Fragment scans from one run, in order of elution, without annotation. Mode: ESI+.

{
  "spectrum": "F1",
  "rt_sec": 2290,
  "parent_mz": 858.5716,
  "mass": [416.2078, 467.2208, 560.3871, 573.3487, 598.6136, 651.4557, 659.7703, 673.5936, 675.6352, 712.2843, 742.5444, 769.8947, 770.7269, 771.6454, 772.8348, 774.3405, 778.5005, 785.0775, 798.7386, 799.9140, 801.4163, 815.4108, 816.4276, 823.6168, 836.8881, 840.0525, 840.9037, 841.7009],
  "rel_int": [208, 320, 166, 225, 310, 208, 513, 681, 220, 164, 308, 243, 186, 999, 786, 170, 220, 270, 229, 263, 279, 220, 274, 447, 594, 238, 367, 379]
}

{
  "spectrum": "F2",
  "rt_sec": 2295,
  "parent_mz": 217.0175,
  "mass": [108.9906, 130.0519, 155.0667, 157.0569, 157.8395, 173.0193, 176.0146, 199.1550, 200.0748],
  "rel_int": [75, 40, 545, 327, 60, 999, 134, 720, 51]
}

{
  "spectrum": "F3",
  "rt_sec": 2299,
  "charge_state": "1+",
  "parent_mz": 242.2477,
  "mass": [100.0148, 102.0143, 108.0943, 129.9546, 139.0180, 140.0789, 153.0756, 155.1715, 169.1902, 182.1324, 183.0914, 184.0745, 184.9627, 186.0147, 196.2252, 199.0031, 200.0250, 201.2527, 202.1282, 207.1480, 214.1707, 224.1741, 225.1990, 226.2100],
  "rel_int": [86, 141, 32, 48, 123, 54, 63, 101, 47, 245, 53, 84, 105, 60, 228, 35, 140, 144, 38, 101, 79, 999, 924, 31]
}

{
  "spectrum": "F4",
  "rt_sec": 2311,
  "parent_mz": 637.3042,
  "mass": [337.0238, 393.0865, 469.1175, 525.1799, 581.2427, 637.3054],
  "rel_int": [153, 239, 95, 532, 999, 91]
}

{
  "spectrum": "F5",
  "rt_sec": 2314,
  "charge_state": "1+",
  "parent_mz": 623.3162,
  "mass": [242.0784, 243.1818, 280.1098, 312.3425, 335.2913, 336.3120, 337.1952, 433.2932, 434.2337, 435.2002, 510.3697, 511.2262, 563.6404, 566.2693, 567.2884, 605.4095],
  "rel_int": [50, 32, 46, 90, 31, 75, 82, 42, 45, 37, 106, 280, 39, 346, 999, 108]
}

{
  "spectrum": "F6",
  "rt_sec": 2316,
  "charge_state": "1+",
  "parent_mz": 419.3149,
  "mass": [85.0440, 113.0619, 127.0186, 141.1111, 148.9457, 261.1125, 275.0883, 289.1051, 293.1074, 401.3432],
  "rel_int": [204, 55, 715, 77, 85, 112, 999, 82, 398, 33]
}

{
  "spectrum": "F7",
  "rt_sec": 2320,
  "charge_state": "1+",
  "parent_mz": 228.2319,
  "mass": [74.0031, 88.1135, 96.9562, 102.1041, 112.1168, 115.0747, 123.0372, 128.1102, 138.0999, 144.0132, 147.1256, 154.0641, 164.0415, 168.0930, 169.0897, 170.1705, 170.9883, 172.1468, 181.1490, 182.1084, 184.9688, 186.1951, 187.1430, 192.1679, 193.2086, 201.1218, 210.1270, 211.0846],
  "rel_int": [62, 186, 69, 231, 65, 65, 75, 513, 126, 108, 78, 102, 211, 342, 194, 190, 281, 199, 74, 124, 83, 205, 171, 270, 390, 199, 957, 999]
}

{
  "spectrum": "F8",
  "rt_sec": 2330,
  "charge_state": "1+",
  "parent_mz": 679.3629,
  "mass": [190.0967, 216.1432, 271.1851, 321.1841, 368.3729, 422.4385, 480.5732, 507.5094, 509.3653, 517.4064, 521.7838, 546.8429, 553.3795, 559.6155, 590.6739, 594.0942, 615.5220, 617.2209, 617.8440, 619.6439, 621.5403, 635.4633, 637.4615, 643.7768, 658.2000, 661.6296, 662.4816, 670.5388],
  "rel_int": [85, 68, 88, 151, 73, 111, 103, 80, 90, 72, 75, 91, 65, 116, 170, 200, 77, 108, 125, 77, 209, 167, 325, 91, 73, 999, 809, 139]
}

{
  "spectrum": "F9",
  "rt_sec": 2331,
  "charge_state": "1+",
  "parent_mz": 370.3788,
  "mass": [97.1006, 106.0857, 116.9680, 128.9535, 142.1230, 195.0359, 268.9482, 282.3140, 300.3272, 310.9974, 342.3711, 352.3573],
  "rel_int": [35, 35, 96, 71, 39, 513, 38, 46, 52, 30, 40, 999]
}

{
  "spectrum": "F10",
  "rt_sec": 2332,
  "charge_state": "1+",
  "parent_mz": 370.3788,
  "mass": [300.3755, 328.9543, 352.3642, 353.3521, 355.0728],
  "rel_int": [35, 37, 999, 109, 183]
}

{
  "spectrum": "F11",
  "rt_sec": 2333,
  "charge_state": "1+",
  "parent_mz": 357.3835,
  "mass": [128.8722, 147.0635, 204.0569, 217.1865, 243.2126, 245.1133, 257.9994, 269.1354, 272.1440, 273.1293, 279.2182, 283.1715, 285.2194, 296.3587, 297.2426, 298.0546, 299.1218, 301.2821, 302.1143, 313.2529, 315.1240, 320.8326, 327.3393, 328.7243, 335.7454, 339.2261, 341.1519, 348.8277],
  "rel_int": [244, 133, 198, 145, 177, 491, 163, 216, 111, 358, 176, 153, 76, 241, 126, 84, 171, 294, 87, 300, 252, 189, 85, 233, 172, 999, 155, 75]
}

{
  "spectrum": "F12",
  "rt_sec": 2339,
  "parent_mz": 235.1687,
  "mass": [95.0321, 105.0517, 128.9254, 133.1323, 165.0538, 175.0831, 179.1466, 189.2326, 192.1385, 193.0951, 193.9675, 199.2247, 207.1969, 217.1240, 217.9304],
  "rel_int": [59, 32, 92, 43, 34, 133, 414, 154, 43, 360, 61, 55, 99, 999, 86]
}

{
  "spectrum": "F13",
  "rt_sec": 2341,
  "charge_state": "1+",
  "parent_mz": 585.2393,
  "mass": [211.0945, 339.9385, 566.6297, 568.1472],
  "rel_int": [253, 108, 54, 999]
}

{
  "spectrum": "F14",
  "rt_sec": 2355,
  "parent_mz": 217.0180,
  "mass": [89.1061, 121.1188, 124.9918, 129.0233, 147.0376, 155.0659, 157.1458, 159.1683, 173.0912, 175.1603, 189.1338, 199.1665, 200.1880],
  "rel_int": [102, 62, 32, 52, 72, 719, 230, 40, 768, 212, 49, 999, 121]
}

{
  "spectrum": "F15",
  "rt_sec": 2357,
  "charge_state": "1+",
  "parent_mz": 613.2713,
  "mass": [164.8155, 194.9848, 221.0851, 238.1819, 284.2816, 311.0181, 356.1514, 357.0564, 358.1386, 366.9003, 420.0963, 503.2789, 512.0789, 520.6684, 528.3658, 534.8663, 549.6006, 550.4771, 553.3358, 554.5413, 555.4968, 556.4044, 578.3940, 580.3276, 591.1884, 594.9138, 595.6357, 596.5859],
  "rel_int": [129, 185, 196, 210, 232, 162, 473, 303, 498, 159, 139, 179, 182, 156, 378, 138, 244, 139, 250, 233, 462, 322, 377, 153, 252, 318, 999, 685]
}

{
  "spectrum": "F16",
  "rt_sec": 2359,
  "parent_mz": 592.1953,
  "mass": [310.2392, 325.2071, 331.7538, 335.3450, 378.2343, 390.3394, 435.4661, 447.2519, 478.5263, 504.5054, 507.2729, 508.0781, 518.7099, 529.5629, 531.4038, 532.4741, 533.4210, 534.0792, 534.8124, 536.2640, 547.6508, 549.0302, 556.4903, 561.6726, 573.7163, 574.5816, 575.3444, 583.9954],
  "rel_int": [89, 123, 91, 80, 161, 118, 145, 139, 197, 277, 178, 160, 79, 227, 99, 429, 165, 110, 123, 202, 96, 90, 88, 84, 467, 999, 356, 256]
}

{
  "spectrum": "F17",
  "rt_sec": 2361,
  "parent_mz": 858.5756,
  "mass": [272.0842, 342.2354, 598.7245, 606.2631, 616.6488, 659.7120, 673.6237, 686.5381, 718.0064, 740.6616, 745.9189, 747.7092, 756.1697, 759.4814, 768.7704, 771.6267, 772.8713, 774.2399, 776.1409, 795.5288, 796.6550, 798.6956, 800.4337, 801.2142, 808.0839, 832.3590, 841.1385, 841.8478],
  "rel_int": [180, 152, 252, 187, 220, 286, 999, 188, 155, 290, 262, 204, 254, 156, 202, 497, 810, 702, 247, 175, 236, 300, 237, 231, 165, 357, 990, 636]
}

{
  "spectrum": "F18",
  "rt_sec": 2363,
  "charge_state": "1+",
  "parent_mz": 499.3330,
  "mass": [387.2076, 443.2703, 499.3327],
  "rel_int": [146, 999, 146]
}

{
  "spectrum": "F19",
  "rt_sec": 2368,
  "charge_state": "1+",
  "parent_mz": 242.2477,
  "mass": [74.9974, 79.9883, 116.0397, 125.0260, 139.1327, 140.9599, 143.0357, 154.1360, 155.0200, 158.1418, 161.0166, 164.1514, 165.1023, 169.0754, 179.0868, 182.0866, 184.1407, 185.1772, 186.0937, 187.1530, 189.1604, 195.8945, 198.1361, 200.0283, 200.9961, 209.1867, 224.1859, 225.1814],
  "rel_int": [53, 41, 133, 102, 46, 58, 52, 68, 46, 56, 88, 55, 81, 100, 124, 144, 155, 71, 147, 42, 54, 257, 65, 322, 65, 66, 999, 399]
}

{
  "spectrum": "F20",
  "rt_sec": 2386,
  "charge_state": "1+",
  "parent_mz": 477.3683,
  "mass": [128.9541, 135.1772, 214.0423, 351.9291],
  "rel_int": [999, 599, 744, 655]
}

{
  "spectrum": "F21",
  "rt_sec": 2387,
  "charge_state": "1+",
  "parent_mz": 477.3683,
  "mass": [109.1150, 121.1429, 211.1808, 267.1252, 268.2343, 283.2555, 343.3226, 357.4269, 364.7350, 375.3607, 378.2073, 389.3976, 391.8342, 405.4387, 415.1970, 417.3958, 418.3899, 419.3007, 420.8258, 432.3936, 434.3709, 435.4047, 436.3143, 441.3551, 451.1662, 459.4641, 460.5109, 469.4638],
  "rel_int": [67, 58, 54, 96, 44, 68, 43, 119, 46, 51, 128, 58, 136, 45, 61, 170, 73, 64, 113, 224, 63, 56, 53, 61, 101, 999, 574, 44]
}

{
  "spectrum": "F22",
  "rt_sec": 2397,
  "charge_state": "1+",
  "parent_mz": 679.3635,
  "mass": [339.2618, 345.0399, 401.0184, 455.4693, 519.7187, 539.3906, 547.1917, 549.5821, 550.6544, 559.3550, 561.5090, 567.4069, 593.3101, 594.4561, 595.2530, 611.2203, 619.4147, 621.5376, 623.4408, 625.2737, 633.7587, 635.2881, 637.0967, 657.1249, 660.6048, 661.5802, 662.5782, 667.9797],
  "rel_int": [97, 117, 84, 111, 81, 111, 100, 108, 136, 192, 142, 142, 101, 111, 204, 116, 272, 558, 212, 85, 106, 161, 81, 88, 107, 999, 336, 195]
}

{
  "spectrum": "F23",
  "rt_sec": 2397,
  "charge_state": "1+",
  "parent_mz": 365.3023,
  "mass": [95.0853, 97.1012, 100.1118, 105.1422, 109.1009, 116.9214, 123.1172, 189.0623, 203.0529, 273.3358, 347.3296, 365.3051],
  "rel_int": [144, 85, 88, 56, 86, 44, 153, 56, 78, 57, 88, 999]
}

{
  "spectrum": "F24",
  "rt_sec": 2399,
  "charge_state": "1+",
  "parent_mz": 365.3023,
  "mass": [81.1161, 85.0947, 95.0383, 97.1050, 100.1117, 108.9206, 139.1241, 149.0174, 150.9973, 179.1718, 182.2258, 211.1796, 213.1373, 219.1284, 239.2722, 248.3093, 249.2596, 265.3339, 272.2613, 305.2923, 309.2368, 319.3603, 320.2507, 322.1228, 347.2947, 348.2338, 349.3068, 351.2288],
  "rel_int": [45, 30, 46, 50, 48, 89, 61, 32, 58, 90, 36, 42, 62, 35, 61, 37, 42, 41, 50, 125, 34, 79, 52, 84, 999, 270, 58, 35]
}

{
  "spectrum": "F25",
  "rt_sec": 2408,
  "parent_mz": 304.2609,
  "mass": [123.0771, 138.0932, 149.1146, 161.1537, 163.1801, 164.9068, 189.1948, 202.1714, 205.0067, 206.2068, 206.8989, 216.2523, 229.9590, 230.9681, 244.1378, 246.0886, 247.0166, 249.2914, 253.2546, 259.2072, 262.0208, 263.1122, 268.0785, 269.2123, 278.9879, 281.2021, 286.2736, 287.1932],
  "rel_int": [42, 72, 37, 77, 44, 106, 36, 78, 61, 82, 51, 44, 38, 40, 178, 104, 38, 78, 58, 49, 129, 35, 121, 174, 78, 40, 482, 999]
}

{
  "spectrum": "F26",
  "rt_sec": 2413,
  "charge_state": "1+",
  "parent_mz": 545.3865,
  "mass": [116.9278, 122.9742, 142.1223, 206.8909, 261.0133, 305.8880, 318.3497, 369.4510, 371.1660, 396.3793, 440.9029, 447.2436, 457.4919, 459.8260, 460.6738, 462.9627, 467.3518, 483.3842, 485.5466, 499.5992, 500.5778, 501.5621, 502.2433, 509.3579, 513.3548, 527.5272, 528.5300, 536.9943],
  "rel_int": [58, 106, 60, 55, 64, 70, 82, 52, 65, 98, 57, 54, 77, 183, 306, 139, 55, 142, 62, 65, 256, 79, 122, 233, 74, 999, 267, 63]
}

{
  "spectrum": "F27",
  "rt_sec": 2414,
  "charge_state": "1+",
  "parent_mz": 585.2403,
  "mass": [211.1418, 295.2755, 299.3243, 340.0824, 355.3818, 445.5360, 446.5042, 472.5069, 473.6729, 500.2385, 523.2764, 525.5193, 527.3290, 566.9563, 568.0682, 568.9003, 577.1609],
  "rel_int": [303, 30, 110, 63, 45, 83, 31, 49, 73, 64, 58, 109, 51, 234, 999, 89, 59]
}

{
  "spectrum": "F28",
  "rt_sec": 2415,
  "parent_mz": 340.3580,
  "mass": [83.0986, 95.0654, 96.1060, 109.1216, 111.1232, 124.0524, 126.0569, 137.1605, 149.8487, 152.1222, 250.2502, 255.9333, 266.2772, 267.3340, 268.2854, 270.2202, 284.2691, 285.2162, 286.2708, 294.3049, 296.2730, 305.3794, 322.3706, 323.3211],
  "rel_int": [58, 46, 49, 65, 45, 67, 58, 45, 38, 46, 133, 40, 157, 222, 894, 58, 999, 373, 951, 63, 294, 78, 178, 150]
}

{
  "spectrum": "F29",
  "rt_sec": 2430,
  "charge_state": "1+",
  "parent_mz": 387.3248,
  "mass": [173.1400, 201.1071, 202.0991, 217.2018, 219.0866, 243.2701, 369.3879],
  "rel_int": [108, 999, 72, 89, 140, 65, 112]
}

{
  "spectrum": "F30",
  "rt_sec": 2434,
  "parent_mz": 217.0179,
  "mass": [129.9626, 133.0881, 135.0412, 147.1359, 155.0181, 157.0615, 158.0141, 173.0599, 175.2134, 176.0735, 189.1926, 199.0702],
  "rel_int": [37, 32, 105, 52, 875, 514, 120, 999, 189, 43, 159, 920]
}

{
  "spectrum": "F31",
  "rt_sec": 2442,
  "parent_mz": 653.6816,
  "mass": [326.3943, 327.3144, 328.3086, 541.5016, 564.4800, 568.8967, 595.5143, 597.3943, 635.4582, 636.5026, 645.0357],
  "rel_int": [516, 999, 505, 30, 35, 64, 53, 34, 95, 130, 31]
}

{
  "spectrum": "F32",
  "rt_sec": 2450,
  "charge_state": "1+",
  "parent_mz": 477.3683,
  "mass": [95.0853, 109.1000, 128.9537, 272.1201, 273.9233, 276.8274, 312.0769, 405.3338, 452.9918, 465.2135, 470.5588],
  "rel_int": [324, 372, 999, 237, 258, 249, 246, 320, 272, 396, 278]
}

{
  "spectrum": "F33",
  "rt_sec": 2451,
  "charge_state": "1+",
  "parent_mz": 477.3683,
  "mass": [183.2322, 250.0770, 337.4077, 347.3348, 351.3900, 359.4453, 366.1854, 379.3953, 389.3984, 392.8182, 394.6816, 396.2723, 405.3877, 406.4389, 417.4796, 418.4167, 419.4413, 420.4341, 421.3508, 431.4631, 432.4689, 433.3860, 441.8021, 446.4293, 448.3284, 459.5305, 460.4350, 469.4360],
  "rel_int": [37, 43, 41, 41, 42, 49, 42, 52, 47, 110, 57, 54, 111, 42, 76, 92, 101, 58, 88, 96, 218, 92, 108, 38, 41, 999, 374, 95]
}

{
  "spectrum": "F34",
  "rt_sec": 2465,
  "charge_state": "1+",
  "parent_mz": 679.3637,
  "mass": [219.1672, 297.1944, 300.3607, 349.3142, 364.2710, 398.3075, 402.9324, 433.4573, 444.3016, 467.1121, 487.6988, 504.6639, 533.8411, 540.3724, 561.1404, 591.7631, 594.2295, 595.1777, 616.8187, 620.4019, 621.6796, 623.4965, 633.5355, 657.3419, 658.3308, 659.6478, 661.5842, 662.5535],
  "rel_int": [127, 117, 152, 125, 118, 120, 183, 235, 145, 139, 149, 115, 157, 166, 203, 128, 327, 175, 201, 220, 420, 352, 203, 117, 114, 108, 999, 908]
}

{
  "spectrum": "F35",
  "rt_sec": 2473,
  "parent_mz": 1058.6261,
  "mass": [279.1103, 361.2785, 364.2979, 382.3040, 502.5884, 557.4673, 583.6645, 659.5582, 698.4667, 706.7418, 724.6145, 818.5112, 899.6810, 1040.7532],
  "rel_int": [30, 271, 88, 999, 30, 47, 295, 47, 505, 31, 201, 46, 101, 257]
}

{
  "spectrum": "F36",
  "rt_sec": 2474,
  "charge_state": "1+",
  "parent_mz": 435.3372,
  "mass": [84.9880, 86.1148, 99.0670, 127.0782, 128.0674, 141.0325, 142.0919, 151.0799, 154.1651, 171.1303, 276.1465, 277.2259, 289.3585, 290.1454, 291.2407, 294.1549, 295.1562, 309.2442, 320.9804, 322.8364, 351.0877, 369.4407, 375.2259, 377.4437, 379.3849, 399.4481, 417.3757, 418.4093],
  "rel_int": [245, 128, 87, 325, 234, 299, 190, 113, 194, 433, 293, 255, 111, 145, 222, 113, 251, 187, 149, 353, 80, 81, 112, 256, 87, 102, 999, 419]
}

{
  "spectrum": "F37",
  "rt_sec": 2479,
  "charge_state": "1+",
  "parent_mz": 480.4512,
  "mass": [165.1302, 205.2184, 259.1886, 304.7077, 337.7473, 340.0191, 376.3297, 395.1804, 396.2191, 405.3744, 406.4305, 407.3440, 417.2523, 421.3184, 435.4040, 438.5153, 444.7664, 448.7805, 449.8899, 458.9820, 462.4916, 463.5120, 471.9466, 472.7418],
  "rel_int": [53, 43, 37, 36, 43, 32, 42, 166, 71, 52, 120, 74, 44, 53, 760, 67, 75, 36, 33, 36, 999, 715, 150, 84]
}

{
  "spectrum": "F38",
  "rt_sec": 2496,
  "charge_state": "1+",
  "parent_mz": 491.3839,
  "mass": [223.1794, 257.1278, 270.2799, 285.2787, 292.1036, 323.3778, 325.2525, 343.3940, 403.3715, 407.1818, 412.1707, 415.4362, 431.4357, 433.3439, 435.4178, 441.3553, 446.5092, 447.3125, 448.4942, 455.4550, 456.3069, 463.5236, 473.3635, 474.4362, 482.8642, 484.2606],
  "rel_int": [61, 42, 84, 37, 33, 40, 52, 37, 78, 82, 56, 33, 209, 194, 78, 39, 45, 42, 45, 108, 43, 39, 999, 178, 107, 36]
}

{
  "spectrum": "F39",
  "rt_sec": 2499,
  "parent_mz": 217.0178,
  "mass": [111.0901, 115.0494, 119.1181, 129.0377, 130.0310, 147.1160, 155.1126, 157.0832, 161.1294, 173.0612, 174.1314, 175.1325, 189.1586, 199.1114, 199.9600],
  "rel_int": [46, 42, 38, 109, 46, 30, 750, 588, 60, 999, 46, 96, 81, 773, 43]
}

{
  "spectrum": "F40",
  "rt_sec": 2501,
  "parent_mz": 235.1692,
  "mass": [95.0960, 106.9900, 109.1175, 116.9625, 123.0256, 128.9625, 130.0034, 131.1395, 137.0149, 150.9651, 161.0722, 165.1177, 178.0458, 179.1325, 189.1252, 193.0834, 194.0188, 198.8259, 207.1648, 217.1954, 218.1698],
  "rel_int": [60, 74, 177, 54, 115, 66, 32, 38, 116, 45, 120, 183, 69, 448, 170, 359, 37, 49, 104, 999, 174]
}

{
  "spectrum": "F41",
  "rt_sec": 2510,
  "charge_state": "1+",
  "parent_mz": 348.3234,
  "mass": [83.1181, 113.0057, 129.1011, 137.0372, 148.9519, 165.1970, 174.1775, 185.1816, 205.1162, 215.1276, 230.2493, 263.1337, 267.1729, 276.2450, 280.1987, 285.1639, 285.8704, 287.0937, 288.2832, 289.2197, 290.2285, 290.8650, 292.1018, 305.2668, 316.1872, 325.1821, 330.3334, 331.2733],
  "rel_int": [44, 99, 44, 46, 84, 122, 35, 41, 54, 65, 189, 129, 180, 160, 67, 92, 108, 102, 200, 87, 60, 47, 61, 82, 58, 80, 470, 999]
}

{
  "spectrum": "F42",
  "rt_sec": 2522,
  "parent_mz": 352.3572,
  "mass": [170.1186, 184.2011, 198.1810, 212.1718, 226.2315, 240.1863, 254.2651, 268.2762, 282.2560, 317.3015, 334.3541, 335.3471, 352.3601],
  "rel_int": [35, 30, 35, 39, 50, 58, 52, 57, 48, 479, 64, 999, 581]
}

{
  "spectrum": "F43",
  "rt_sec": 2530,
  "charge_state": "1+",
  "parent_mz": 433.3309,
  "mass": [85.0250, 99.0648, 127.0221, 141.0121, 148.9174, 275.0476, 289.0590, 293.1414, 307.1476, 320.9604],
  "rel_int": [384, 166, 630, 664, 65, 787, 999, 229, 250, 31]
}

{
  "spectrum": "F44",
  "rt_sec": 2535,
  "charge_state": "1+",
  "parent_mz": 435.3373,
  "mass": [85.0875, 86.0782, 99.1216, 127.0137, 128.1410, 141.0700, 142.0735, 154.0697, 171.1035, 275.1796, 276.1351, 277.2257, 289.2505, 290.1963, 291.1862, 294.2139, 295.2050, 308.2146, 309.2408, 320.9518, 322.9749, 324.1188, 324.9118, 350.9217, 369.3468, 377.4308, 417.3610, 418.3689],
  "rel_int": [531, 194, 222, 634, 483, 799, 506, 216, 344, 424, 773, 720, 321, 795, 947, 127, 165, 212, 173, 169, 471, 126, 153, 237, 140, 377, 999, 423]
}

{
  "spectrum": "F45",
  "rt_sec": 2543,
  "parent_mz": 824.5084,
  "mass": [270.2626, 271.2213, 325.2453, 326.2151, 368.2567, 369.2650, 370.3050, 382.3315, 383.2000, 384.3006, 386.2364, 387.2321, 549.4969, 586.4836, 587.4485, 588.3901, 589.4465, 590.4886, 602.4248, 604.5352, 605.4947, 606.4238, 723.6172, 739.7167, 765.5833, 767.6051, 768.6558, 806.6816],
  "rel_int": [53, 80, 105, 63, 169, 185, 99, 46, 76, 101, 156, 226, 38, 198, 916, 999, 73, 70, 39, 106, 337, 449, 40, 42, 45, 126, 537, 192]
}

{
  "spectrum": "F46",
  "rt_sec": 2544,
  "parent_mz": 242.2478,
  "mass": [83.0766, 100.0934, 182.1796, 200.0364, 200.9348, 206.1829, 224.2780, 225.0819, 225.8311, 227.2351],
  "rel_int": [33, 46, 73, 133, 34, 107, 556, 999, 48, 50]
}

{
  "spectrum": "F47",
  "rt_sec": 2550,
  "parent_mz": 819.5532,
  "mass": [370.1918, 433.2616, 445.1647, 459.2386, 481.3278, 488.2583, 507.3187, 512.7361, 518.4188, 577.3792, 631.4772, 633.5565, 634.6219, 647.7671, 684.7366, 721.5351, 731.3095, 734.2319, 734.9527, 757.7622, 759.4467, 760.6135, 761.6893, 775.4335, 778.9493, 783.6589, 801.5751, 811.5460],
  "rel_int": [47, 367, 57, 398, 999, 58, 674, 90, 54, 72, 81, 224, 495, 93, 56, 167, 114, 51, 82, 48, 111, 55, 110, 82, 64, 57, 479, 61]
}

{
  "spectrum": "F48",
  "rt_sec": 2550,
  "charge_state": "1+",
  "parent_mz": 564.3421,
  "mass": [219.1743, 260.1645, 346.1759],
  "rel_int": [999, 282, 225]
}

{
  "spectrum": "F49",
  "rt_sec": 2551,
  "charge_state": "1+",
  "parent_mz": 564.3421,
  "mass": [219.0889, 260.1386, 346.1410, 547.4266],
  "rel_int": [114, 104, 999, 43]
}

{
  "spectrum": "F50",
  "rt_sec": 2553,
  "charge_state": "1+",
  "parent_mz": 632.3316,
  "mass": [163.1288, 314.2575, 363.4416, 390.2985, 398.1252, 440.6720, 477.6848, 483.4366, 487.4788, 547.0165, 551.0901, 555.0908, 558.4164, 561.2510, 563.3689, 569.3430, 570.6279, 572.6192, 574.3271, 576.0628, 589.6019, 596.6303, 598.3799, 601.9184, 602.8599, 614.2691, 615.1660, 623.5168],
  "rel_int": [185, 88, 88, 90, 99, 87, 97, 102, 89, 156, 124, 143, 83, 115, 222, 152, 114, 323, 388, 193, 158, 208, 82, 103, 96, 999, 498, 89]
}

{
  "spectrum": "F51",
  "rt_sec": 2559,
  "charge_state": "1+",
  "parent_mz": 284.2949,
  "mass": [114.0711, 224.9963, 247.1872, 248.1382, 249.2297, 266.2183, 267.1924],
  "rel_int": [37, 31, 51, 45, 489, 175, 999]
}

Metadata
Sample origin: Homo sapiens
Instrument: LTQ Orbitrap Velos
Study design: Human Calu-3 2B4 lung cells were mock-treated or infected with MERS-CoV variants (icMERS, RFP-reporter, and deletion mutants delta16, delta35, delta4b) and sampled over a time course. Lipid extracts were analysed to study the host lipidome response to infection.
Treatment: MERS-CoV delta35 mutant infection
Material: Calu-3 2B4 cells
Time: 18 hours
Method: lipidomics, positive mode
Data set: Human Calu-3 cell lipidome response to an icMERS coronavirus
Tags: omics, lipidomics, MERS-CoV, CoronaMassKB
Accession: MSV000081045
